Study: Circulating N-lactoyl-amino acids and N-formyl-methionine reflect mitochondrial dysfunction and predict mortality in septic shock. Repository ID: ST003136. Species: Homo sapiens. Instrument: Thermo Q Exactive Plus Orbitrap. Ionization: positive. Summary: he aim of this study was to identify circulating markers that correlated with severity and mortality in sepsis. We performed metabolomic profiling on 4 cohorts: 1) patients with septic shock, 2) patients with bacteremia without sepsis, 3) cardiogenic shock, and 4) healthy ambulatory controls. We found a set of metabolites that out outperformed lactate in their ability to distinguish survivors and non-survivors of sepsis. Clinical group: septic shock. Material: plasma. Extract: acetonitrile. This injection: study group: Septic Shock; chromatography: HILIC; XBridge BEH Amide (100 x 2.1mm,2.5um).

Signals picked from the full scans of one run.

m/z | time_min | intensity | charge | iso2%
338.236 | 4.63 | 2.8e5 | - | -
260.149 | 4.63 | 2.7e5 | - | -
463.122 | 4.63 | 2.7e5 | - | -
85.088 | 4.63 | 2.2e5 | - | -
485.123 | 4.63 | 2.0e5 | - | -
156.011 | 4.63 | 1.9e5 | - | -
335.217 | 4.63 | 1.6e5 | - | -
940.693 | 4.63 | 1.3e5 | - | -
463.805 | 4.63 | 9.1e4 | - | -
199.181 | 4.63 | 8.4e4 | - | -
299.040 | 4.63 | 7.9e4 | - | -
835.041 | 4.63 | 6.3e4 | - | -
156.042 | 4.65 | 9.9e5 | - | -
273.121 | 4.65 | 8.6e5 | - | -
328.139 | 4.65 | 3.2e5 | - | -
334.159 | 4.65 | 2.0e5 | - | -
471.560 | 4.65 | 1.4e5 | - | -
525.096 | 4.65 | 1.3e5 | - | -
123.055 | 4.65 | 7.4e4 | - | -
712.123 | 4.65 | 5.8e4 | - | -
177.134 | 4.67 | 7.9e5 | - | -
561.073 | 4.67 | 2.8e5 | - | -
317.207 | 4.67 | 2.7e5 | - | -
189.069 | 4.67 | 2.2e5 | - | -
855.159 | 4.67 | 9.9e4 | - | -
118.071 | 4.69 | 3.1e5 | - | -
726.073 | 4.69 | 1.6e5 | - | -
205.155 | 4.69 | 1.2e5 | - | -
118.101 | 4.71 | 2.4e5 | - | -
708.135 | 4.73 | 8.3e5 | 1 | -
98.096 | 4.73 | 8.1e5 | - | -
605.624 | 4.73 | 6.0e5 | 2 | -
202.155 | 4.73 | 4.3e5 | - | -
913.156 | 4.73 | 1.8e5 | - | -
178.086 | 4.73 | 1.7e5 | - | -
708.636 | 4.73 | 1.7e5 | - | -
623.045 | 4.73 | 1.1e5 | - | -
609.056 | 4.73 | 7.4e4 | - | -
135.080 | 4.73 | 6.2e4 | - | -
145.099 | 4.73 | 4.9e4 | - | -
118.001 | 4.73 | 4.4e4 | - | -
175.108 | 4.75 | 1.1e6 | 1 | -
258.108 | 4.75 | 4.5e5 | - | -
126.066 | 4.75 | 4.0e5 | - | -
427.024 | 4.75 | 3.6e5 | - | -
200.128 | 4.75 | 3.4e5 | - | -
375.139 | 4.75 | 2.7e5 | - | -
350.121 | 4.75 | 1.8e5 | - | -
183.124 | 4.75 | 1.6e5 | - | -
686.153 | 4.75 | 1.5e5 | - | -
293.056 | 4.75 | 1.3e5 | - | -
323.000 | 4.75 | 1.0e5 | - | -
186.124 | 4.75 | 8.9e4 | - | -
223.108 | 4.75 | 8.8e4 | - | -
271.075 | 4.75 | 7.2e4 | - | -
449.005 | 4.75 | 6.0e4 | - | -
638.053 | 4.75 | 5.4e4 | - | -
184.046 | 4.75 | 4.5e4 | - | -
75.100 | 4.75 | 3.4e4 | - | -
95.049 | 4.77 | 8.5e5 | 1 | -
204.063 | 4.77 | 8.0e5 | - | -
228.010 | 4.77 | 4.7e5 | - | -
380.095 | 4.77 | 4.7e5 | 1 | -
118.065 | 4.77 | 4.0e5 | - | -
307.026 | 4.77 | 3.6e5 | - | -
226.045 | 4.77 | 3.4e5 | - | -
433.031 | 4.77 | 3.0e5 | - | -
183.078 | 4.77 | 3.0e5 | - | -
121.065 | 4.77 | 2.7e5 | - | -
799.109 | 4.77 | 2.1e5 | - | -
539.187 | 4.77 | 1.9e5 | - | -
107.049 | 4.77 | 1.3e5 | - | -
396.069 | 4.77 | 1.3e5 | - | -
251.196 | 4.77 | 1.2e5 | - | -
206.028 | 4.77 | 9.8e4 | - | -
73.076 | 4.77 | 7.9e4 | - | -
201.160 | 4.77 | 7.4e4 | - | -
356.141 | 4.77 | 6.6e4 | - | -
298.022 | 4.77 | 6.4e4 | - | -
77.038 | 4.77 | 6.4e4 | - | -
185.128 | 4.77 | 5.0e4 | - | -
120.056 | 4.77 | 4.1e4 | - | -
93.021 | 4.77 | 4.0e4 | - | -
188.070 | 4.77 | 3.3e4 | - | -
168.063 | 4.79 | 3.0e5 | - | -
246.095 | 4.79 | 2.9e5 | - | -
319.107 | 4.79 | 2.4e5 | - | -
151.112 | 4.79 | 1.7e5 | - | -
137.060 | 4.79 | 1.6e5 | - | -
279.157 | 4.79 | 1.5e5 | - | -
380.193 | 4.79 | 1.3e5 | - | -
243.984 | 4.79 | 1.3e5 | - | -
194.045 | 4.79 | 1.2e5 | - | -
103.054 | 4.79 | 1.2e5 | - | -
216.027 | 4.79 | 1.2e5 | - | -
220.037 | 4.79 | 1.1e5 | - | -
306.030 | 4.79 | 9.8e4 | - | -
281.030 | 4.79 | 8.0e4 | - | -
306.129 | 4.79 | 7.8e4 | - | -
477.213 | 4.79 | 7.3e4 | - | -
408.099 | 4.79 | 6.5e4 | - | -
245.082 | 4.79 | 6.3e4 | - | -
616.071 | 4.79 | 6.1e4 | - | -
214.089 | 4.79 | 6.1e4 | - | -
150.055 | 4.79 | 6.1e4 | - | -
472.950 | 4.79 | 5.9e4 | - | -
288.087 | 4.79 | 5.3e4 | - | -
185.004 | 4.79 | 4.9e4 | - | -
392.287 | 4.79 | 4.8e4 | - | -
108.081 | 4.79 | 4.8e4 | - | -
174.033 | 4.79 | 4.4e4 | - | -
263.056 | 4.79 | 4.1e4 | - | -
101.035 | 4.79 | 4.0e4 | - | -
245.948 | 4.81 | 9.0e5 | - | -
372.066 | 4.81 | 7.4e5 | - | -
407.075 | 4.81 | 4.4e5 | - | -
241.079 | 4.81 | 4.3e5 | - | -
390.105 | 4.81 | 3.6e5 | - | -
387.149 | 4.81 | 3.5e5 | - | -
383.057 | 4.81 | 3.2e5 | - | -
138.055 | 4.81 | 2.8e5 | - | -
203.049 | 4.81 | 2.8e5 | - | -
408.073 | 4.81 | 2.6e5 | - | -
246.108 | 4.81 | 2.3e5 | - | -
219.097 | 4.81 | 1.9e5 | - | -
347.095 | 4.81 | 1.9e5 | - | -
486.187 | 4.81 | 1.9e5 | - | -
90.091 | 4.81 | 1.8e5 | - | -
349.073 | 4.81 | 1.8e5 | - | -
261.922 | 4.81 | 1.6e5 | - | -
269.161 | 4.81 | 1.5e5 | - | -
577.087 | 4.81 | 1.4e5 | - | -
165.991 | 4.81 | 1.4e5 | - | -
101.071 | 4.81 | 1.3e5 | - | -
406.079 | 4.81 | 1.2e5 | - | -
134.060 | 4.81 | 1.1e5 | - | -
348.068 | 4.81 | 8.7e4 | - | -
181.046 | 4.81 | 6.7e4 | - | -
175.119 | 4.81 | 6.4e4 | - | -
147.113 | 4.81 | 5.6e4 | - | -
167.090 | 4.81 | 4.1e4 | - | -
111.092 | 4.81 | 3.8e4 | - | -
119.016 | 4.83 | 9.9e5 | - | -
223.966 | 4.83 | 6.0e5 | - | -
144.009 | 4.83 | 5.8e5 | - | -
373.160 | 4.83 | 2.1e5 | - | -
187.108 | 4.83 | 1.9e5 | - | -
120.011 | 4.83 | 1.9e5 | - | -
147.076 | 4.83 | 1.5e5 | - | -
169.058 | 4.83 | 1.5e5 | - | -
159.113 | 4.83 | 1.5e5 | - | -
219.010 | 4.83 | 1.4e5 | - | -
157.061 | 4.83 | 1.4e5 | - | -
262.085 | 4.83 | 1.2e5 | - | -
98.071 | 4.83 | 1.0e5 | - | -
115.050 | 4.83 | 8.1e4 | - | -
194.102 | 4.83 | 7.9e4 | - | -
110.071 | 4.83 | 6.0e4 | - | -
225.207 | 4.83 | 4.9e4 | - | -
213.160 | 4.83 | 4.8e4 | - | -
327.008 | 4.83 | 4.7e4 | - | -
206.067 | 4.83 | 4.7e4 | - | -
217.155 | 4.83 | 4.5e4 | - | -
475.192 | 4.85 | 8.9e5 | 1 | -
319.063 | 4.85 | 5.6e5 | - | -
141.066 | 4.85 | 3.9e5 | - | -
485.162 | 4.85 | 3.6e5 | - | -
129.066 | 4.85 | 3.3e5 | - | -
118.079 | 4.85 | 2.7e5 | - | -
110.060 | 4.85 | 1.9e5 | - | -
136.043 | 4.85 | 1.7e5 | - | -
144.077 | 4.85 | 1.3e5 | - | -
175.071 | 4.85 | 9.0e4 | - | -
145.061 | 4.85 | 5.1e4 | - | -
408.179 | 4.85 | 4.9e4 | - | -
128.045 | 4.85 | 4.7e4 | - | -
758.568 | 4.85 | 4.2e4 | - | -
74.024 | 4.87 | 7.3e5 | - | -
118.083 | 4.87 | 6.6e5 | 1 | -
119.084 | 4.87 | 5.4e5 | - | -
118.101 | 4.87 | 3.1e5 | - | -
188.103 | 4.87 | 3.0e5 | - | -
162.050 | 4.87 | 2.5e5 | - | -
497.081 | 4.87 | 2.4e5 | - | -
98.035 | 4.87 | 2.3e5 | - | -
119.092 | 4.87 | 2.2e5 | - | -
157.097 | 4.87 | 1.8e5 | - | -
190.107 | 4.87 | 1.7e5 | - | -
115.061 | 4.87 | 1.7e5 | - | -
453.117 | 4.87 | 1.4e5 | - | -
73.078 | 4.87 | 1.2e5 | - | -
236.022 | 4.87 | 1.0e5 | - | -
170.079 | 4.87 | 9.9e4 | - | -
155.081 | 4.87 | 9.6e4 | - | -
191.139 | 4.87 | 9.2e4 | - | -
307.096 | 4.87 | 8.2e4 | - | -
622.095 | 4.87 | 7.8e4 | - | -
275.053 | 4.87 | 7.7e4 | - | -
160.097 | 4.87 | 7.5e4 | - | -
172.097 | 4.87 | 6.6e4 | - | -
